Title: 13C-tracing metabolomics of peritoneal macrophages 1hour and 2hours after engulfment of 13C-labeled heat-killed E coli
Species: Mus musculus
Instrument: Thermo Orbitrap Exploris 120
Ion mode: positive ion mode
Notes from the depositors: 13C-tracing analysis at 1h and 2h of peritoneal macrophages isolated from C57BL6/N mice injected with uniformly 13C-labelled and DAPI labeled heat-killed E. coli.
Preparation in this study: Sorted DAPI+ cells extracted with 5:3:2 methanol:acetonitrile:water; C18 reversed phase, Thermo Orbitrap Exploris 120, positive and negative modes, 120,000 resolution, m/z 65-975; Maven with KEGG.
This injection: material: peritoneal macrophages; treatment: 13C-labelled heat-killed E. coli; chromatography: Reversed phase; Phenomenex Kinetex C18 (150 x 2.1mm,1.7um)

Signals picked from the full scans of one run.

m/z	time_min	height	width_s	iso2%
766.576	2.14	2.3e5	15	-
450.358	2.14	1.7e5	3	-
103.087	2.14	1.6e5	3	-
814.547	2.14	1.4e5	1	-
412.382	2.14	1.4e5	2	-
749.531	2.14	1.2e5	18	-
413.386	2.14	7.5e4	1	-
128.082	2.14	6.5e4	7	-
383.259	2.14	5.4e4	2	-
813.685	2.15	9.3e5	24	-
782.571	2.15	7.7e5	20	-
808.587	2.15	4.8e5	20	-
414.389	2.15	4.6e5	2	-
417.301	2.15	4.5e5	2	-
352.793	2.15	4.4e5	16	-
78.175	2.15	4.2e5	21	-
790.539	2.15	3.8e5	17	-
441.792	2.15	3.6e5	2	-
526.293	2.15	3.2e5	2	-
422.324	2.15	2.1e5	2	-
78.287	2.15	1.8e5	20	-
388.342	2.15	1.6e5	2	-
860.594	2.15	1.2e5	2	-
137.133	2.15	1.1e5	2	-
410.324	2.15	1.1e5	2	-
660.485	2.15	1.0e5	4	-
816.705	2.15	9.6e4	18	-
661.960	2.15	8.0e4	5	-
279.232	2.15	6.7e4	22	-
788.672	2.15	5.3e4	16	-
407.346	2.15	3.7e5	20	-
811.669	2.15	3.4e5	22	-
419.779	2.15	3.4e5	2	-
816.569	2.15	2.8e5	2	-
659.482	2.15	2.6e5	4	-
381.330	2.15	2.2e5	43	-
397.765	2.15	1.7e5	2	-
777.498	2.15	1.3e5	2	-
476.374	2.15	1.3e5	2	-
468.309	2.15	1.2e5	3	-
